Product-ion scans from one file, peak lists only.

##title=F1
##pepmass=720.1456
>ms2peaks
m/z=558.0907 i=29
m/z=705.1859 i=100
m/z=720.1445 i=15

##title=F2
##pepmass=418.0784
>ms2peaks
m/z=237.0060 i=100
m/z=254.0092 i=18
m/z=322.0351 i=19
m/z=349.9378 i=13
m/z=350.9453 i=38
m/z=389.1236 i=5
m/z=418.0779 i=9

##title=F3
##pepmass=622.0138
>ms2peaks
m/z=577.1333 i=100

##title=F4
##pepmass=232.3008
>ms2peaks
m/z=65.0387 i=14
m/z=124.0402 i=18
m/z=160.0753 i=100
m/z=230.1186 i=92

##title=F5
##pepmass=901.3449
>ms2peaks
m/z=754.4713 i=100

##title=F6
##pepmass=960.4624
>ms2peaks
m/z=417.2453 i=9
m/z=426.2371 i=100

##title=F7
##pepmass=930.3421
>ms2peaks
m/z=194.1175 i=12
m/z=487.0319 i=4
m/z=857.2555 i=95
m/z=894.3293 i=100

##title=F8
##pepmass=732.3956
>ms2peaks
m/z=682.3916 i=100
m/z=699.2720 i=11
m/z=708.2402 i=10

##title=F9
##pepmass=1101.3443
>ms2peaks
m/z=489.3051 i=100
m/z=573.2032 i=22

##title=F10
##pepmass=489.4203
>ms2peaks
m/z=70.0653 i=58
m/z=183.1499 i=100
m/z=245.1855 i=43
m/z=342.2391 i=95
m/z=358.2126 i=32
m/z=485.2102 i=26

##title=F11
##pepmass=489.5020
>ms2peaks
m/z=70.0653 i=58
m/z=183.1499 i=100
m/z=245.1855 i=43
m/z=342.2391 i=95
m/z=358.2126 i=32
m/z=485.2102 i=26

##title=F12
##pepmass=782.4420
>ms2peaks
m/z=273.2175 i=100
m/z=332.1960 i=5
m/z=369.2036 i=5

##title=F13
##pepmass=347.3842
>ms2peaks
m/z=157.0997 i=40
m/z=183.1171 i=18
m/z=209.1316 i=13
m/z=212.1518 i=8
m/z=225.1144 i=28
m/z=253.1585 i=5
m/z=264.1535 i=11
m/z=285.1839 i=16
m/z=291.2438 i=17
m/z=298.1367 i=100
m/z=303.1297 i=76
m/z=304.0954 i=25
m/z=306.2051 i=15
m/z=311.2006 i=41
m/z=329.2113 i=50
m/z=344.1288 i=21
m/z=345.1652 i=37
m/z=347.3835 i=8

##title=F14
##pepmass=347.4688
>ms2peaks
m/z=157.0997 i=53
m/z=169.0983 i=32
m/z=183.1171 i=23
m/z=209.1316 i=17
m/z=225.1144 i=37
m/z=229.1589 i=20
m/z=249.1633 i=12
m/z=251.1787 i=13
m/z=264.1535 i=15
m/z=285.1839 i=21
m/z=291.2438 i=23
m/z=303.1297 i=100
m/z=303.1943 i=15
m/z=304.0954 i=32
m/z=306.2051 i=19
m/z=311.2006 i=54
m/z=329.2113 i=66
m/z=344.1288 i=28

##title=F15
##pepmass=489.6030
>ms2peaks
m/z=70.0653 i=58
m/z=183.1499 i=100
m/z=245.1855 i=43
m/z=342.2391 i=95
m/z=358.2126 i=32
m/z=485.2102 i=26

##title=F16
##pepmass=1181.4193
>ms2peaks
m/z=593.1737 i=15
m/z=1042.2412 i=20
m/z=1181.4160 i=100

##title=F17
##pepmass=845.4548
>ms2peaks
m/z=331.0814 i=100
m/z=460.2038 i=6
m/z=493.1330 i=10
m/z=801.2243 i=24

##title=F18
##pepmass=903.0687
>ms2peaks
m/z=463.0283 i=100

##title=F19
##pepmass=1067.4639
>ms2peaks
m/z=638.1513 i=91
m/z=640.1618 i=100

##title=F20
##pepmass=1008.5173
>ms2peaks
m/z=513.2080 i=100

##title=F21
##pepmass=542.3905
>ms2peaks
m/z=145.0289 i=79
m/z=291.1677 i=12
m/z=313.0720 i=64
m/z=333.0949 i=98
m/z=393.0923 i=100

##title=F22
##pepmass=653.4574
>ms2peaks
m/z=328.2223 i=7
m/z=637.2025 i=100

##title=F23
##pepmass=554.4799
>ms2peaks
m/z=283.0947 i=32
m/z=309.0757 i=45
m/z=311.0907 i=43
m/z=337.0709 i=16
m/z=339.0856 i=40
m/z=341.1022 i=37
m/z=351.0861 i=100
m/z=353.1021 i=48
m/z=367.0798 i=32
m/z=369.0970 i=42
m/z=379.0805 i=72
m/z=395.0750 i=24
m/z=397.0917 i=99
m/z=437.0858 i=36
m/z=490.1491 i=12
m/z=501.1955 i=13
m/z=508.1606 i=42
m/z=536.1554 i=28

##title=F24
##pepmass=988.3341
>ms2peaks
m/z=194.1175 i=10
m/z=307.2017 i=100
m/z=397.0913 i=6
m/z=554.1663 i=21

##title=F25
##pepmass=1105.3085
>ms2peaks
m/z=397.0913 i=27
m/z=429.1653 i=14
m/z=536.1539 i=16
m/z=553.1302 i=6
m/z=554.1663 i=100
m/z=722.1872 i=4

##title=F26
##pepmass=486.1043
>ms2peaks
m/z=211.9103 i=8
m/z=312.0048 i=100

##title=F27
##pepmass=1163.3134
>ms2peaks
m/z=429.1653 i=27
m/z=553.1302 i=12
m/z=594.1573 i=100
m/z=653.1644 i=46

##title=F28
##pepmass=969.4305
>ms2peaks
m/z=344.2524 i=17
m/z=370.2678 i=81
m/z=568.1792 i=4
m/z=722.1881 i=79
m/z=783.2886 i=67
m/z=969.4289 i=100

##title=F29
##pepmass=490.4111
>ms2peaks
m/z=246.0501 i=5
m/z=371.1234 i=40
m/z=377.1342 i=100
m/z=443.1437 i=55
m/z=449.1763 i=22
m/z=449.2436 i=7
m/z=477.2677 i=7
m/z=480.1875 i=12
m/z=483.2172 i=8
m/z=484.1831 i=11
m/z=486.1745 i=51

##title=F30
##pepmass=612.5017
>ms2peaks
m/z=453.0804 i=4
m/z=499.0873 i=100

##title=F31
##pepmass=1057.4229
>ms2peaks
m/z=880.0180 i=6
m/z=915.3964 i=2
m/z=1057.4229 i=100

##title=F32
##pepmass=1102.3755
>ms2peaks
m/z=722.1881 i=88
m/z=1057.4229 i=100

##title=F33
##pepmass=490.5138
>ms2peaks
m/z=371.1234 i=40
m/z=377.1342 i=100
m/z=443.1437 i=55
m/z=449.2436 i=7
m/z=477.2677 i=7
m/z=480.1875 i=12
m/z=483.2172 i=8
m/z=484.1831 i=11
m/z=486.1745 i=51

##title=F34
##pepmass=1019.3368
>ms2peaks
m/z=346.2115 i=100
m/z=593.2725 i=20

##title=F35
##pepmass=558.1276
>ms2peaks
m/z=341.0192 i=100

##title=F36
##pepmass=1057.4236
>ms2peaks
m/z=906.2492 i=100
m/z=1011.3308 i=85

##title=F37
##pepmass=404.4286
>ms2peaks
m/z=70.0653 i=47
m/z=217.1325 i=15
m/z=257.1870 i=100
m/z=317.1344 i=27
m/z=361.2459 i=42
m/z=371.0833 i=6
m/z=387.0765 i=5
m/z=390.1495 i=48
m/z=398.1549 i=91
m/z=401.1496 i=17

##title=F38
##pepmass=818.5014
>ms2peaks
m/z=702.4187 i=21
m/z=797.2596 i=79
m/z=815.2803 i=100
m/z=818.5001 i=43

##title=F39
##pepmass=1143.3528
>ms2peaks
m/z=653.1644 i=95
m/z=786.1621 i=39
m/z=1143.3489 i=100

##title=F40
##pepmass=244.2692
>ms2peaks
m/z=81.0698 i=17
m/z=138.0555 i=41
m/z=196.0769 i=65
m/z=217.0874 i=15
m/z=229.1094 i=25
m/z=230.0819 i=100
m/z=242.1089 i=59

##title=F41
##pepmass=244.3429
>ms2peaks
m/z=81.0698 i=17
m/z=138.0555 i=41
m/z=196.0769 i=65
m/z=229.1094 i=25
m/z=230.0819 i=100
m/z=242.1089 i=59

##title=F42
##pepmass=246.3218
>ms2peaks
m/z=81.0698 i=17
m/z=138.0555 i=41
m/z=196.0769 i=66
m/z=217.0874 i=15
m/z=229.1094 i=25
m/z=230.0819 i=100
m/z=242.1089 i=59
m/z=244.1345 i=82

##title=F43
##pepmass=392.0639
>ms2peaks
m/z=268.0147 i=100
m/z=303.0073 i=11

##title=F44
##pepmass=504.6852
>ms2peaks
m/z=352.1453 i=80
m/z=362.1646 i=25
m/z=369.1620 i=27
m/z=376.1497 i=72
m/z=376.1671 i=44
m/z=378.1331 i=100
m/z=378.1855 i=39
m/z=380.2011 i=27
m/z=389.1909 i=26
m/z=393.1564 i=34
m/z=426.1730 i=24

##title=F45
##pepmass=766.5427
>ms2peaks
m/z=670.1945 i=100
m/z=688.1956 i=37
m/z=766.5405 i=16

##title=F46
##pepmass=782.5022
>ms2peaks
m/z=443.2492 i=100
m/z=780.3090 i=42

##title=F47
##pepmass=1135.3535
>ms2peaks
m/z=1039.4060 i=58
m/z=1057.4135 i=100

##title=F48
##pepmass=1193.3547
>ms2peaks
m/z=789.2066 i=100

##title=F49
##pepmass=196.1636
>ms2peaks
m/z=152.0179 i=100
m/z=181.0205 i=95

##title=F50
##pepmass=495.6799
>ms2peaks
m/z=155.9869 i=22
m/z=170.0024 i=26
m/z=206.0026 i=9
m/z=225.0224 i=66
m/z=244.0400 i=40
m/z=356.1554 i=8
m/z=365.1921 i=59
m/z=371.1655 i=24
m/z=372.2891 i=12
m/z=405.2087 i=17
m/z=416.1543 i=100

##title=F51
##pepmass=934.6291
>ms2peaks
m/z=386.3000 i=100

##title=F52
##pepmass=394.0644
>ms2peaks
m/z=268.0147 i=100
m/z=303.0073 i=11

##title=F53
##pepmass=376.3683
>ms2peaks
m/z=104.0350 i=4
m/z=264.2322 i=5
m/z=294.2438 i=100
m/z=300.1008 i=8
m/z=312.2538 i=69
m/z=322.2372 i=8
m/z=330.2644 i=35
m/z=340.2488 i=24

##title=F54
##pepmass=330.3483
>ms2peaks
m/z=147.1172 i=6
m/z=164.1437 i=4
m/z=182.1543 i=10
m/z=200.1643 i=4
m/z=217.0843 i=100
m/z=224.1643 i=18
m/z=242.1754 i=18
m/z=260.1862 i=5
m/z=266.1753 i=12
m/z=270.1702 i=7
m/z=288.1798 i=24
m/z=291.0996 i=18
m/z=299.1254 i=17
m/z=308.1837 i=12
m/z=312.1805 i=5
m/z=315.0873 i=16
m/z=328.1464 i=10

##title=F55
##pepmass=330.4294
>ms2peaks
m/z=147.1172 i=6
m/z=164.1437 i=4
m/z=182.1543 i=10
m/z=200.1643 i=4
m/z=217.0843 i=100
m/z=224.1643 i=18
m/z=242.1754 i=18
m/z=253.0883 i=33
m/z=260.1862 i=5
m/z=266.1753 i=12
m/z=270.1702 i=7
m/z=288.1798 i=24
m/z=291.0996 i=18
m/z=299.1254 i=17
m/z=308.1837 i=12
m/z=312.1805 i=5
m/z=315.0873 i=16
m/z=328.1464 i=10

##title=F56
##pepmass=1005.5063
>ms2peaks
m/z=1005.5038 i=100

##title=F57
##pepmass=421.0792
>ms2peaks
m/z=325.0338 i=100

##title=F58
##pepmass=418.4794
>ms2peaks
m/z=109.1011 i=14
m/z=152.1435 i=5
m/z=239.2007 i=4
m/z=241.0522 i=18
m/z=336.2539 i=68
m/z=338.2673 i=8
m/z=342.2621 i=7
m/z=343.1634 i=10
m/z=354.2640 i=100
m/z=374.3050 i=6
m/z=404.1790 i=5
m/z=416.1496 i=12

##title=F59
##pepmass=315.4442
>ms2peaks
m/z=186.1147 i=24
m/z=200.1314 i=78
m/z=213.1388 i=48
m/z=226.1099 i=39
m/z=227.1545 i=64
m/z=241.1708 i=91
m/z=243.1802 i=4
m/z=257.1272 i=18
m/z=259.1450 i=100
m/z=271.1435 i=24
m/z=283.0613 i=7
m/z=300.1833 i=52

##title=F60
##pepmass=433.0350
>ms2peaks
m/z=67.0540 i=6
m/z=95.0494 i=12
m/z=123.0447 i=24
m/z=137.9715 i=94
m/z=149.9763 i=26
m/z=166.9795 i=58
m/z=177.9722 i=29
m/z=194.9746 i=100
m/z=212.9853 i=68
